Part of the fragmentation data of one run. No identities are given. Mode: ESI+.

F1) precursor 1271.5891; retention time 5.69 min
above 50% of base peak:
1211.501,1153.484,1152.500,972.421,851.378
10-50%:
1151.485,1033.461,1092.466,1031.445,1212.506,530.300,247.134,351.207,1093.452,911.406,469.277,1267.569,971.435,145.104,973.422,259.158,650.363,847.287,747.331,94.071,325.195,337.705,912.389,1269.598,104.060,244.151,792.354,1014.446,194.094,319.184,631.395

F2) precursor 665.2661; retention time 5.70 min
above 50% of base peak:
351.120,337.104
10-50%:
352.123,339.112
below 10%:
338.109,279.154,448.069,538.256,159.122,449.332,276.139,324.238,254.134,275.126,299.158,321.105,429.131,143.103,269.156,315.196,365.145,366.176,369.161,441.652,514.310,594.295,229.035,306.054,329.140,350.935,553.194,558.411,615.375,645.331,149.053,323.222

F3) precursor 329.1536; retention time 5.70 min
above 50% of base peak:
149.059,163.075
10-50%:
105.033,119.049,164.078,150.062,91.055
below 10%:
207.151,298.230,205.156,250.084,293.357,304.998,327.152,114.900,132.055,120.057,211.065,311.084,216.130,243.037,263.194,278.222,196.116,217.163,226.102,257.183,291.100,309.151,311.319,293.209

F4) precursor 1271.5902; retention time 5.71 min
above 50% of base peak:
1211.511,971.423,1091.455,1151.487,1212.515,1032.439
10-50%:
972.424,1153.480,1268.588,851.389,1092.469,1031.441,199.109,409.253,1152.497,131.085,258.145,235.148,911.395,1213.526,195.114,327.217,563.200,711.366,132.094,129.070,170.116,185.100,237.128,256.027,1214.504,91.054,1151.401,143.083,181.051,210.133

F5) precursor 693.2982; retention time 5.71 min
above 50% of base peak:
351.119,365.136
10-50%:
366.140,352.127,353.125,691.379,649.287,693.309,234.789,482.665
below 10%:
205.102,637.721,160.993,647.722,209.154,426.199,431.242,617.394,233.073,265.100,299.161,334.981,121.063,177.135,180.055,183.099,263.132,365.081,378.271,494.678,540.214,149.094,229.069,232.139,261.083,311.214

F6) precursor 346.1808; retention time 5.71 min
above 50% of base peak:
149.059,163.075
10-50%:
164.078,119.049,105.035,177.050
below 10%:
87.904,291.286,121.096,124.050,239.141,264.243,217.195,287.083,111.108,150.062,211.134,305.154,95.086,102.899,173.054,181.126,253.222,334.050,133.099,267.206,309.235,263.086

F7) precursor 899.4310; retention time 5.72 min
above 50% of base peak:
131.088,818.371,819.383,479.238,183.115,540.254,895.437,337.214,277.194,539.253
10-50%:
95.086,896.448,167.082,193.106,278.199,659.296,235.147,719.321,144.089,221.132,779.346,119.096,660.310,785.419,839.347,120.090,135.112,195.117,283.175,535.179,609.686,833.918,105.068,259.146,271.169,439.257

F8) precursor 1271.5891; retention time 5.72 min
above 50% of base peak:
1151.488,1091.462,1211.496,1031.448,1152.486,1212.508
10-50%:
649.330,911.398,971.421,912.404,972.419,1032.459,1268.566,589.314,283.153,1092.472,1033.443,469.276,105.076,1153.486,239.145,1267.565,253.153,451.269,650.337,791.352,363.130,792.363,852.434,1213.505,709.346,661.667,671.315,118.074,152.068,195.121

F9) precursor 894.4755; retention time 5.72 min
above 50% of base peak:
817.387
10-50%:
277.190,517.277,211.152,818.392,155.087,457.267,209.133,121.103,819.406,159.116,249.166,458.262,295.203,169.100,145.099,171.116,207.115,91.057,477.246,397.242,518.288,583.222,351.218,578.932,599.288,644.755,478.280,131.087,167.087,175.108,227.081,419.251,646.306,737.827,117.069

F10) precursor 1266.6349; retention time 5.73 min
above 50% of base peak:
1211.510,257.137,1152.511,247.148,221.135,1031.466,183.117,381.217,409.254,1212.512,229.109,1091.456,219.117,1092.437,971.426,207.116,1151.477,427.279,469.271,590.303,441.280,589.321,1093.459,195.121,153.066,269.144,297.157,303.176,771.273,852.402,179.079,203.144,217.101,259.126,267.154,269.101

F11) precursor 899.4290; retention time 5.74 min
above 50% of base peak:
479.234,539.262,235.150,194.102,599.280,896.438,107.085,157.101,185.126,141.065,397.235,277.195,457.264,117.069,207.115
10-50%:
108.106,145.097,169.094,143.085,539.304,624.395,359.200,818.385,895.426,93.069,155.080,121.065,547.666,820.407,199.117,249.150,125.056,217.163,247.136,399.084,135.079

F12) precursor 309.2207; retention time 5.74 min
above 50% of base peak:
193.122
10-50%:
123.043,194.127
below 10%:
249.160,273.181,155.094,119.089,121.065,291.201,195.123,192.940,235.136,275.198,197.086,109.030,124.049,151.143,189.128,245.184,269.244,95.047,211.171,288.095,104.054,107.064,131.081,133.102,191.113,267.163,185.133,194.154,205.059,209.148,233.183,251.204,263.200

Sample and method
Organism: Homo sapiens
MS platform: maXis
Material: skin swab
Dataset: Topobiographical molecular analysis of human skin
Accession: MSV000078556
